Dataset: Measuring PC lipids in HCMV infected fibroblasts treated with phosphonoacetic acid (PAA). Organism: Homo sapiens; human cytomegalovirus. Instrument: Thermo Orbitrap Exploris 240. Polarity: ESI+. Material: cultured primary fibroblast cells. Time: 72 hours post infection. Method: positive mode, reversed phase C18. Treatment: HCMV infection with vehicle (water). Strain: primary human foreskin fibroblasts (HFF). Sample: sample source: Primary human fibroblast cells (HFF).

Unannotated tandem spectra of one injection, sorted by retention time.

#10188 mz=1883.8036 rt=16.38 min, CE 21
BEGIN PEAKS
[1765.102]=100
[1003.461]=91
[211.188]=88
[1351.636]=83
[230.659]=79
[198.396]=76
END PEAKS

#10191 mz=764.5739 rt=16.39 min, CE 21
BEGIN PEAKS
[102.128]=100
[764.574]=37
[663.452]=1
END PEAKS

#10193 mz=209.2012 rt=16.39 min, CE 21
BEGIN PEAKS
[209.201]=100
[149.023]=5
[167.034]=1
END PEAKS

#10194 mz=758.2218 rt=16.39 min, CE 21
BEGIN PEAKS
[758.222]=100
[299.062]=38
[429.087]=17
[359.029]=16
[355.070]=16
[281.052]=16
[415.037]=14
[149.045]=12
[503.108]=9
[221.085]=7
[341.019]=5
[239.096]=5
[184.073]=4
[344.976]=4
[225.043]=3
[665.088]=3
[145.996]=3
[344.221]=3
[320.311]=3
[284.785]=3
END PEAKS

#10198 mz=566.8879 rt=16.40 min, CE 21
BEGIN PEAKS
[158.964]=100
[311.314]=68
[300.309]=67
[283.283]=64
[310.330]=55
[430.912]=52
[282.279]=50
[310.309]=32
[327.334]=32
[64.969]=30
[108.020]=30
[328.339]=29
[480.840]=28
[212.867]=27
[166.076]=27
[87.067]=27
[345.356]=26
END PEAKS

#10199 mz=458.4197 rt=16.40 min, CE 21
BEGIN PEAKS
[238.657]=100
[51.240]=90
[94.168]=89
[60.680]=84
[59.931]=81
[172.710]=73
END PEAKS

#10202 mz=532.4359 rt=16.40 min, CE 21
BEGIN PEAKS
[142.123]=100
[107.146]=20
[320.200]=19
[109.033]=18
END PEAKS

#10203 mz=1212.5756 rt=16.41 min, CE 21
BEGIN PEAKS
[1000.347]=100
[978.189]=89
[210.890]=72
[261.099]=71
[274.212]=70
[213.779]=69
[148.881]=69
[881.614]=67
[389.021]=65
[174.180]=63
END PEAKS

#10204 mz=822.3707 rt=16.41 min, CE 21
BEGIN PEAKS
[770.282]=100
[640.151]=88
[723.809]=85
[96.082]=82
[287.189]=75
END PEAKS

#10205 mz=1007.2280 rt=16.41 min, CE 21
BEGIN PEAKS
[523.832]=100
[197.784]=96
[106.039]=93
[798.860]=87
[435.103]=87
[196.928]=87
[891.167]=85
[118.944]=85
[613.339]=84
[123.037]=84
[225.134]=82
[274.760]=80
END PEAKS

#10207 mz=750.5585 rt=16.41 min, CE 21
BEGIN PEAKS
[88.112]=100
[89.115]=45
[111.133]=29
[452.047]=27
[250.801]=23
[621.935]=23
[146.950]=21
[247.114]=21
END PEAKS

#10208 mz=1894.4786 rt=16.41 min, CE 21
BEGIN PEAKS
[354.605]=100
[169.977]=96
[270.908]=95
[341.518]=92
[1081.806]=87
[755.430]=83
[169.953]=82
[192.171]=78
[233.121]=78
[371.178]=77
[203.097]=75
[176.774]=75
END PEAKS

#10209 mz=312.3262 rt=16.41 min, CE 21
BEGIN PEAKS
[312.325]=100
[108.901]=8
[296.960]=7
[125.107]=7
END PEAKS

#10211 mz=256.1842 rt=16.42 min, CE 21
BEGIN PEAKS
[256.184]=100
[194.009]=5
[125.107]=1
[88.076]=1
END PEAKS

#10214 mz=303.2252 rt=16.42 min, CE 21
BEGIN PEAKS
[102.128]=100
[88.112]=11
[64.977]=7
[50.989]=6
END PEAKS

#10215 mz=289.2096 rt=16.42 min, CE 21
BEGIN PEAKS
[88.112]=100
[104.741]=14
[175.664]=11
[205.583]=11
[110.306]=11
[128.007]=11
[51.510]=11
[82.327]=11
[107.508]=11
[65.197]=10
[106.037]=10
[108.368]=9
[77.681]=9
[66.132]=9
END PEAKS

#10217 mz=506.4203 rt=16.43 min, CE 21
BEGIN PEAKS
[116.107]=100
[164.035]=63
[427.825]=53
[90.026]=52
[127.006]=52
[403.134]=51
END PEAKS

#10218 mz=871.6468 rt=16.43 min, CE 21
BEGIN PEAKS
[209.201]=100
[396.904]=11
[668.013]=11
[404.058]=11
[236.818]=11
END PEAKS

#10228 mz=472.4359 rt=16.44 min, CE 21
BEGIN PEAKS
[102.128]=100
[386.727]=38
[87.457]=32
[66.619]=29
[193.280]=28
[65.628]=28
END PEAKS

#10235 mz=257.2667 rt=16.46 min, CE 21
BEGIN PEAKS
[257.267]=100
[195.013]=2
[196.006]=1
[125.107]=1
[182.160]=1
END PEAKS

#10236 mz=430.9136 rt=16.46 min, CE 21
BEGIN PEAKS
[158.964]=100
[430.916]=20
[64.977]=12
[60.081]=11
[98.984]=6
[62.990]=4
[279.244]=3
END PEAKS

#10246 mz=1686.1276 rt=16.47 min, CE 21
BEGIN PEAKS
[161.457]=100
[1675.944]=97
[322.517]=95
[1222.277]=93
[1096.007]=92
[185.545]=88
[167.204]=81
[215.394]=80
[349.841]=79
[467.584]=77
END PEAKS

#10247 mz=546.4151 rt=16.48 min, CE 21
BEGIN PEAKS
[156.138]=100
[496.872]=47
[422.458]=43
[282.781]=39
[131.968]=37
[214.056]=37
[136.960]=37
END PEAKS

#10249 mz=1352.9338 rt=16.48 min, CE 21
BEGIN PEAKS
[426.206]=100
[1133.079]=90
[377.432]=82
[298.229]=78
END PEAKS

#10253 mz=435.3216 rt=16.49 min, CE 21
BEGIN PEAKS
[435.325]=100
[151.346]=39
[274.553]=29
[336.597]=29
[133.822]=29
[224.450]=28
[98.177]=28
[62.965]=28
[60.342]=27
END PEAKS

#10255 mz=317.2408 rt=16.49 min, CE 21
BEGIN PEAKS
[102.128]=100
[62.071]=9
[180.002]=9
[68.908]=8
END PEAKS

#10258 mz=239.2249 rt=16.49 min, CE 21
BEGIN PEAKS
[102.128]=100
[89.060]=13
[55.957]=7
END PEAKS

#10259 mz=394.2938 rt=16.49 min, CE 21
BEGIN PEAKS
[209.117]=100
[150.027]=53
[151.028]=50
[394.299]=47
[327.962]=39
[172.915]=39
[158.078]=37
[85.035]=36
[288.209]=34
END PEAKS

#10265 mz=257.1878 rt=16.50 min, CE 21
BEGIN PEAKS
[257.188]=100
[195.012]=2
[240.051]=1
[84.990]=1
[177.813]=1
END PEAKS

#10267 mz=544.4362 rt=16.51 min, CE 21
BEGIN PEAKS
[227.083]=100
[154.160]=59
[158.964]=58
[167.995]=47
[80.039]=46
[136.931]=46
[60.023]=44
END PEAKS
